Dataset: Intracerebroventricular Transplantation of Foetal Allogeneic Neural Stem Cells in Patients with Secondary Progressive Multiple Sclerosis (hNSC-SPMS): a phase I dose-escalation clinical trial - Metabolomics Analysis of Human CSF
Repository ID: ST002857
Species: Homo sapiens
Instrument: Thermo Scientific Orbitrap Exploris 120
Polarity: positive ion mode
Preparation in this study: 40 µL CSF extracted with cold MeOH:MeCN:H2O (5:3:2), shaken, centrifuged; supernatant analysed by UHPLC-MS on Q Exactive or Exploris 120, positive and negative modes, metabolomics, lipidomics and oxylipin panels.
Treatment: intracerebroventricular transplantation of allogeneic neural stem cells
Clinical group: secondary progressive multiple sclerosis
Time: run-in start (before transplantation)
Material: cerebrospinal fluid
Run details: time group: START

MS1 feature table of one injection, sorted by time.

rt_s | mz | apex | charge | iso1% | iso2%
228 | 355.876 | 5.8e5 | - | - | -
228 | 230.140 | 5.3e5 | - | - | -
228 | 105.954 | 5.3e5 | - | - | -
228 | 156.990 | 4.5e5 | - | - | -
228 | 145.979 | 3.8e5 | - | - | -
228 | 213.142 | 2.9e5 | - | - | -
228 | 119.029 | 6.1e5 | - | - | -
228 | 359.819 | 5.3e5 | - | - | -
228 | 246.862 | 5.1e5 | - | - | -
228 | 177.981 | 4.6e5 | - | - | -
228 | 354.932 | 3.6e5 | - | - | -
228 | 812.617 | 3.3e5 | 1 | 53 | -
228 | 114.558 | 3.0e5 | - | - | -
228 | 69.994 | 2.9e5 | - | - | -
228 | 83.536 | 2.8e5 | - | - | -
228 | 120.526 | 2.3e5 | - | - | -
228 | 331.914 | 2.0e5 | - | - | -
228 | 312.943 | 1.7e5 | - | - | -
228 | 167.986 | 7.8e5 | - | - | -
228 | 142.991 | 7.8e5 | - | - | -
228 | 132.035 | 7.6e5 | - | - | -
228 | 226.012 | 7.0e5 | - | - | -
228 | 142.959 | 6.9e5 | - | - | -
228 | 480.721 | 5.7e5 | 2 | 49 | -
228 | 291.885 | 5.7e5 | - | - | -
228 | 130.035 | 5.3e5 | - | - | -
228 | 413.267 | 5.3e5 | - | - | -
228 | 117.960 | 5.2e5 | - | - | -
228 | 493.729 | 5.1e5 | 2 | 90 | -
228 | 123.040 | 5.0e5 | - | - | -
228 | 133.530 | 4.9e5 | - | - | -
228 | 92.504 | 4.8e5 | - | - | -
228 | 419.766 | 4.7e5 | - | - | -
228 | 332.911 | 4.7e5 | - | - | -
228 | 143.981 | 4.7e5 | - | - | -
228 | 307.900 | 4.6e5 | - | - | -
228 | 434.807 | 4.5e5 | - | - | -
228 | 630.192 | 4.5e5 | - | - | -
228 | 95.044 | 4.3e5 | - | - | -
228 | 204.020 | 4.3e5 | - | - | -
228 | 133.033 | 4.2e5 | - | - | -
228 | 155.987 | 4.0e5 | - | - | -
228 | 183.982 | 3.8e5 | - | - | -
228 | 77.500 | 3.6e5 | - | - | -
228 | 211.011 | 3.6e5 | - | - | -
228 | 122.964 | 3.6e5 | - | - | -
228 | 157.988 | 3.5e5 | - | - | -
228 | 304.903 | 3.3e5 | - | - | -
228 | 154.486 | 3.2e5 | - | - | -
228 | 425.774 | 2.9e5 | - | - | -
228 | 228.008 | 2.9e5 | - | - | -
228 | 113.528 | 2.9e5 | - | - | -
228 | 187.981 | 2.4e5 | - | - | -
228 | 208.015 | 2.4e5 | - | - | -
228 | 303.904 | 2.3e5 | - | - | -
228 | 134.530 | 2.2e5 | - | - | -
228 | 161.995 | 2.2e5 | - | - | -
228 | 128.951 | 2.2e5 | - | - | -
228 | 160.970 | 2.1e5 | - | - | -
228 | 297.037 | 2.1e5 | - | - | -
228 | 397.332 | 1.7e5 | - | - | -
228 | 413.280 | 1.6e5 | - | - | -
228 | 271.916 | 8.0e5 | - | - | -
228 | 787.605 | 8.0e5 | 1 | 35 | -
228 | 101.509 | 7.7e5 | - | - | -
228 | 433.298 | 7.2e5 | 2 | 64 | -
228 | 91.009 | 7.1e5 | - | - | -
228 | 131.035 | 7.0e5 | - | - | -
228 | 118.029 | 6.4e5 | - | - | -
228 | 107.020 | 6.0e5 | - | - | -
228 | 196.017 | 5.9e5 | - | - | -
228 | 91.006 | 5.8e5 | - | - | -
228 | 117.530 | 5.3e5 | - | - | -
228 | 78.999 | 5.3e5 | - | - | -
228 | 108.518 | 5.2e5 | - | - | -
228 | 203.022 | 4.9e5 | - | - | -
228 | 145.954 | 4.7e5 | - | - | -
228 | 428.269 | 4.7e5 | 2 | 39 | -
228 | 157.974 | 4.6e5 | - | - | -
228 | 406.758 | 4.4e5 | 2 | 83 | -
228 | 555.176 | 4.1e5 | - | - | -
228 | 201.991 | 4.0e5 | - | - | -
228 | 101.012 | 3.8e5 | - | - | -
228 | 143.997 | 3.5e5 | - | - | -
228 | 497.726 | 3.4e5 | - | - | -
228 | 101.010 | 3.4e5 | - | - | -
228 | 296.538 | 3.2e5 | - | - | -
228 | 68.495 | 3.2e5 | - | - | -
228 | 300.055 | 3.1e5 | - | - | -
228 | 100.932 | 2.7e5 | - | - | -
228 | 70.013 | 2.6e5 | - | - | -
228 | 506.737 | 2.4e5 | - | - | -
228 | 415.261 | 2.4e5 | - | - | -
228 | 412.766 | 2.2e5 | - | - | -
228 | 535.171 | 2.0e5 | - | - | -
228 | 391.284 | 1.8e5 | - | - | -
228 | 702.214 | 1.7e5 | - | - | -
228 | 91.028 | 1.6e5 | - | - | -
229 | 104.008 | 7.7e5 | - | - | -
229 | 81.996 | 7.5e5 | - | - | -
229 | 158.986 | 7.4e5 | - | - | -
229 | 103.011 | 6.9e5 | - | - | -
229 | 346.901 | 5.7e5 | - | - | -
229 | 761.589 | 5.4e5 | - | - | -
229 | 116.517 | 5.0e5 | - | - | -
229 | 148.969 | 4.8e5 | - | - | -
229 | 420.266 | 4.7e5 | - | - | -
229 | 112.517 | 4.6e5 | - | - | -
229 | 185.997 | 4.5e5 | - | - | -
229 | 113.519 | 4.5e5 | - | - | -
229 | 120.026 | 4.3e5 | - | - | -
229 | 105.009 | 4.1e5 | - | - | -
229 | 122.525 | 3.9e5 | - | - | -
229 | 134.954 | 3.8e5 | - | - | -
229 | 172.988 | 3.6e5 | - | - | -
229 | 169.977 | 3.6e5 | - | - | -
229 | 95.004 | 3.4e5 | - | - | -
229 | 317.890 | 3.1e5 | - | - | -
229 | 186.000 | 2.9e5 | - | - | -
229 | 399.758 | 2.8e5 | - | - | -
229 | 164.981 | 2.7e5 | - | - | -
229 | 82.994 | 2.3e5 | - | - | -
229 | 166.980 | 2.2e5 | - | - | -
229 | 187.998 | 2.0e5 | - | - | -
229 | 77.001 | 2.0e5 | - | - | -
229 | 222.032 | 1.9e5 | - | - | -
229 | 415.815 | 1.6e5 | - | - | -
229 | 133.975 | 1.6e5 | - | - | -
229 | 310.910 | 1.5e5 | - | - | -
229 | 213.011 | 7.6e5 | - | - | -
229 | 169.960 | 7.6e5 | - | - | -
229 | 132.955 | 7.0e5 | - | - | -
229 | 108.023 | 5.1e5 | - | - | -
229 | 129.536 | 4.5e5 | - | - | -
229 | 174.983 | 4.5e5 | - | - | -
229 | 217.007 | 4.0e5 | - | - | -
229 | 175.492 | 3.3e5 | - | - | -
229 | 125.536 | 3.2e5 | - | - | -
229 | 125.964 | 3.0e5 | - | - | -
229 | 114.516 | 2.9e5 | - | - | -
229 | 131.022 | 2.8e5 | - | - | -
229 | 117.015 | 2.5e5 | - | - | -
229 | 412.777 | 2.4e5 | - | - | -
229 | 196.994 | 2.3e5 | - | - | -
229 | 422.274 | 2.3e5 | - | - | -
229 | 427.298 | 2.3e5 | - | - | -
229 | 150.966 | 2.3e5 | - | - | -
229 | 83.060 | 2.1e5 | - | - | -
229 | 631.193 | 1.6e5 | - | - | -
229 | 484.718 | 1.6e5 | - | - | -
229 | 123.955 | 5.5e5 | - | - | -
229 | 162.984 | 5.4e5 | - | - | -
229 | 72.991 | 3.8e5 | - | - | -
229 | 215.008 | 3.5e5 | - | - | -
229 | 125.954 | 3.4e5 | - | - | -
229 | 150.996 | 3.1e5 | - | - | -
229 | 206.018 | 2.4e5 | - | - | -
229 | 261.465 | 2.1e5 | - | - | -
229 | 105.963 | 2.0e5 | - | - | -
230 | 248.148 | 4.4e5 | - | - | -
230 | 259.029 | 3.2e5 | - | - | -
230 | 165.983 | 2.5e5 | - | - | -
230 | 131.023 | 2.3e5 | - | - | -
230 | 432.290 | 2.2e5 | - | - | -
230 | 811.669 | 1.7e5 | - | - | -
230 | 127.972 | 1.7e5 | - | - | -
230 | 131.035 | 6.4e5 | - | - | -
230 | 200.996 | 5.3e5 | - | - | -
230 | 143.959 | 4.1e5 | - | - | -
230 | 119.523 | 4.1e5 | - | - | -
230 | 98.016 | 3.9e5 | - | - | -
230 | 104.009 | 3.6e5 | - | - | -
230 | 537.150 | 2.8e5 | - | - | -
230 | 313.929 | 2.8e5 | - | - | -
230 | 96.961 | 2.8e5 | - | - | -
230 | 456.168 | 2.6e5 | - | - | -
230 | 107.518 | 2.5e5 | - | - | -
230 | 247.468 | 2.3e5 | - | - | -
230 | 111.530 | 2.3e5 | - | - | -
230 | 166.991 | 2.0e5 | - | - | -
230 | 105.507 | 1.8e5 | - | - | -
230 | 762.593 | 1.7e5 | - | - | -
230 | 300.921 | 1.7e5 | - | - | -
230 | 188.000 | 5.4e5 | - | - | -
230 | 115.517 | 5.2e5 | - | - | -
230 | 154.967 | 4.2e5 | - | - | -
230 | 213.946 | 4.2e5 | - | - | -
230 | 249.939 | 3.1e5 | - | - | -
230 | 161.494 | 2.7e5 | - | - | -
230 | 333.548 | 2.7e5 | - | - | -
230 | 193.504 | 2.5e5 | - | - | -
230 | 67.996 | 2.5e5 | - | - | -
230 | 72.937 | 2.3e5 | - | - | -
230 | 90.509 | 1.8e5 | - | - | -
230 | 224.992 | 1.5e5 | - | - | -
230 | 89.497 | 9.2e4 | - | - | -
230 | 139.041 | 4.6e5 | - | - | -
230 | 137.037 | 3.1e5 | - | - | -
230 | 224.989 | 2.8e5 | - | - | -
230 | 69.495 | 2.0e5 | - | - | -
230 | 96.011 | 1.7e5 | - | - | -
230 | 299.062 | 1.5e5 | - | - | -
230 | 281.248 | 1.5e5 | - | - | -
231 | 234.132 | 6.9e5 | 2 | 37 | -
231 | 302.916 | 5.1e5 | - | - | -
231 | 150.014 | 3.3e5 | - | - | -
231 | 360.319 | 1.7e5 | - | - | -
231 | 330.163 | 1.5e5 | - | - | -
231 | 132.978 | 1.4e5 | - | - | -
231 | 149.988 | 6.7e5 | - | - | -
231 | 173.030 | 6.1e5 | - | - | -
231 | 296.038 | 5.4e5 | - | - | -
231 | 407.820 | 3.3e5 | - | - | -
231 | 119.514 | 2.7e5 | - | - | -
231 | 297.037 | 2.0e5 | - | - | -
231 | 119.516 | 2.0e5 | - | - | -
231 | 300.555 | 1.6e5 | - | - | -
231 | 261.890 | 1.4e5 | - | - | -
231 | 251.935 | 2.9e5 | - | - | -
231 | 168.999 | 2.2e5 | - | - | -
231 | 668.178 | 1.6e5 | - | - | -
231 | 131.035 | 3.9e5 | - | - | -
231 | 69.495 | 1.7e5 | - | - | -
231 | 190.071 | 1.0e5 | - | - | -
232 | 521.136 | 3.9e5 | 1 | 40 | -
232 | 98.016 | 3.4e5 | - | - | -
232 | 594.159 | 3.0e5 | - | - | -
232 | 108.015 | 2.8e5 | - | - | -
232 | 287.980 | 1.3e5 | - | - | -
232 | 105.016 | 3.8e5 | - | - | -
232 | 193.989 | 3.0e5 | - | - | -
232 | 327.253 | 1.6e5 | - | - | -
232 | 105.520 | 7.6e5 | - | - | -
232 | 117.024 | 1.9e5 | - | - | -
232 | 155.975 | 1.2e5 | - | - | -
233 | 520.139 | 5.9e5 | - | - | -
233 | 333.047 | 3.3e5 | - | - | -
233 | 249.593 | 1.7e5 | - | - | -
233 | 143.959 | 2.6e5 | - | - | -
233 | 98.016 | 2.3e5 | - | - | -
233 | 595.156 | 2.0e5 | - | - | -
233 | 786.866 | 4.1e5 | - | - | -
233 | 125.530 | 4.0e5 | - | - | -
233 | 955.264 | 3.1e5 | - | - | -
233 | 96.515 | 2.9e5 | - | - | -
233 | 954.263 | 2.6e5 | - | - | -
233 | 131.930 | 2.2e5 | - | - | -
233 | 213.983 | 1.7e5 | - | - | -
234 | 174.953 | 4.8e5 | - | - | -
234 | 318.887 | 4.3e5 | - | - | -
234 | 891.580 | 4.0e5 | - | - | -
234 | 298.082 | 1.6e5 | - | - | -
234 | 277.860 | 1.6e5 | - | - | -
234 | 955.050 | 4.2e5 | - | - | -
234 | 188.000 | 3.7e5 | - | - | -
234 | 193.504 | 1.3e5 | - | - | -
234 | 835.919 | 4.8e5 | - | - | -
234 | 835.107 | 3.9e5 | - | - | -
234 | 890.380 | 3.6e5 | - | - | -
234 | 955.334 | 3.2e5 | - | - | -
234 | 953.835 | 2.6e5 | - | - | -
234 | 891.914 | 2.0e5 | - | - | -
234 | 78.999 | 1.3e5 | - | - | -
234 | 836.045 | 4.5e5 | - | - | -
234 | 786.806 | 3.3e5 | - | - | -
234 | 138.480 | 2.9e5 | - | - | -
234 | 556.173 | 2.4e5 | - | - | -
234 | 890.781 | 2.0e5 | - | - | -
234 | 954.408 | 1.9e5 | 2 | 183 | -
234 | 743.149 | 1.7e5 | - | - | -
234 | 190.071 | 1.3e5 | - | - | -
235 | 955.193 | 6.2e5 | - | - | -
235 | 953.977 | 5.9e5 | 1 | 49 | -
235 | 835.858 | 4.0e5 | - | - | -
235 | 834.982 | 3.0e5 | - | - | -
235 | 834.919 | 3.6e5 | - | - | -
235 | 891.647 | 3.1e5 | - | - | -
235 | 891.780 | 2.7e5 | - | - | -
235 | 374.098 | 1.9e5 | - | - | -
235 | 890.247 | 1.9e5 | - | - | -
235 | 884.711 | 1.7e5 | - | - | -
235 | 94.004 | 1.2e5 | - | - | -
235 | 954.121 | 3.8e5 | - | - | -
235 | 954.049 | 3.5e5 | - | - | -
235 | 835.044 | 2.5e5 | - | - | -
235 | 203.086 | 1.4e5 | - | - | -
235 | 164.981 | 1.0e5 | - | - | -
235 | 891.513 | 4.7e5 | - | - | -
235 | 890.447 | 3.8e5 | - | - | -
235 | 891.713 | 3.6e5 | - | - | -
235 | 786.690 | 3.1e5 | - | - | -
235 | 836.105 | 2.7e5 | - | - | -
235 | 282.910 | 2.5e5 | - | - | -
235 | 834.607 | 1.4e5 | - | - | -
236 | 955.407 | 4.3e5 | - | - | -
236 | 891.446 | 4.1e5 | - | - | -
236 | 835.981 | 3.0e5 | - | - | -
236 | 890.581 | 2.9e5 | - | - | -
236 | 954.336 | 2.1e5 | 2 | 63 | -
236 | 955.548 | 1.6e5 | - | - | -
236 | 884.576 | 1.5e5 | - | - | -
236 | 94.546 | 1.4e5 | - | - | -
236 | 120.026 | 1.2e5 | - | - | -
236 | 891.847 | 3.0e5 | - | - | -
236 | 98.016 | 2.1e5 | - | - | -
236 | 891.981 | 1.7e5 | - | - | -
236 | 429.089 | 1.6e5 | - | - | -
236 | 120.526 | 1.3e5 | - | - | -
236 | 169.960 | 9.4e4 | - | - | -
236 | 786.747 | 3.5e5 | - | - | -
236 | 786.572 | 1.7e5 | - | - | -
236 | 80.050 | 8.7e4 | - | - | -
237 | 119.029 | 2.3e5 | - | - | -
237 | 835.669 | 1.7e5 | - | - | -
237 | 140.068 | 1.6e5 | - | - | -
237 | 102.128 | 1.2e5 | - | - | -
237 | 125.954 | 1.0e5 | - | - | -
237 | 113.528 | 9.5e4 | - | - | -
237 | 891.379 | 3.7e5 | - | - | -
237 | 955.122 | 3.7e5 | - | - | -
237 | 191.001 | 1.5e5 | - | - | -
237 | 103.956 | 1.4e5 | - | - | -
237 | 702.214 | 1.1e5 | - | - | -
237 | 70.013 | 1.1e5 | - | - | -
237 | 155.975 | 1.0e5 | - | - | -
237 | 113.030 | 1.1e5 | - | - | -
237 | 296.538 | 1.0e5 | - | - | -
238 | 954.050 | 2.5e5 | - | - | -
238 | 835.731 | 2.1e5 | - | - | -
238 | 196.994 | 1.1e5 | - | - | -
238 | 115.517 | 1.0e5 | - | - | -
238 | 91.028 | 9.7e4 | - | - | -
238 | 115.522 | 1.1e5 | - | - | -
238 | 411.094 | 9.2e4 | - | - | -
238 | 786.807 | 1.8e5 | - | - | -
238 | 956.761 | 1.8e5 | - | - | -
238 | 112.520 | 4.3e5 | - | - | -
238 | 182.962 | 1.1e5 | - | - | -
238 | 538.150 | 1.1e5 | - | - | -
238 | 575.106 | 1.0e5 | - | - | -
238 | 562.130 | 9.9e4 | - | - | -
238 | 131.022 | 9.1e4 | - | - | -
239 | 953.978 | 2.7e5 | - | - | -
239 | 611.169 | 1.1e5 | - | - | -
239 | 139.041 | 9.0e4 | - | - | -
239 | 741.196 | 8.0e4 | - | - | -
239 | 703.215 | 7.8e4 | - | - | -
239 | 745.155 | 7.6e4 | - | - | -
239 | 143.034 | 7.5e4 | - | - | -
239 | 145.035 | 3.1e5 | - | - | -
239 | 890.710 | 1.2e5 | - | - | -
239 | 955.407 | 1.1e5 | - | - | -
239 | 885.777 | 1.0e5 | - | - | -
239 | 147.984 | 9.7e4 | - | - | -
239 | 160.006 | 7.2e4 | - | - | -
239 | 834.857 | 3.0e5 | 1 | 67 | -
239 | 835.795 | 2.7e5 | - | - | -
239 | 955.264 | 1.4e5 | - | - | -
239 | 448.117 | 1.3e5 | - | - | -
239 | 261.465 | 7.8e4 | - | - | -
239 | 193.504 | 7.6e4 | - | - | -
239 | 129.536 | 7.4e4 | - | - | -
240 | 185.989 | 6.2e4 | - | - | -
240 | 954.834 | 1.1e5 | - | - | -
240 | 536.166 | 1.0e5 | - | - | -
240 | 83.536 | 9.6e4 | - | - | -
240 | 110.542 | 8.8e4 | - | - | -
240 | 834.794 | 3.1e5 | - | - | -
240 | 102.010 | 1.4e5 | - | - | -
240 | 891.312 | 1.1e5 | - | - | -
240 | 96.515 | 1.0e5 | - | - | -
240 | 110.009 | 5.9e4 | - | - | -
240 | 890.781 | 5.8e4 | - | - | -
240 | 313.237 | 4.9e4 | - | - | -
240 | 103.009 | 1.1e5 | - | - | -
241 | 786.925 | 1.7e5 | - | - | -
241 | 891.245 | 9.6e4 | - | - | -
241 | 411.094 | 7.3e4 | - | - | -
241 | 189.980 | 7.1e4 | - | - | -
241 | 120.025 | 8.3e4 | - | - | -
241 | 80.050 | 5.4e4 | - | - | -
241 | 127.980 | 5.1e4 | - | - | -
241 | 953.977 | 1.2e5 | - | - | -
241 | 77.001 | 8.5e4 | - | - | -
241 | 131.035 | 7.6e4 | - | - | -
241 | 562.129 | 5.6e4 | - | - | -
242 | 112.520 | 3.2e5 | - | - | -
242 | 834.981 | 1.1e5 | - | - | -
242 | 299.913 | 7.6e4 | - | - | -
242 | 249.593 | 7.5e4 | - | - | -
242 | 115.516 | 6.7e4 | - | - | -
242 | 336.910 | 6.3e4 | - | - | -
242 | 221.035 | 7.0e4 | - | - | -
242 | 185.081 | 5.8e4 | - | - | -
242 | 271.917 | 6.1e4 | - | - | -
242 | 160.964 | 5.8e4 | - | - | -
242 | 295.883 | 5.5e4 | - | - | -
242 | 74.060 | 5.4e4 | - | - | -
242 | 132.975 | 5.1e4 | - | - | -
243 | 113.518 | 2.0e5 | - | - | -
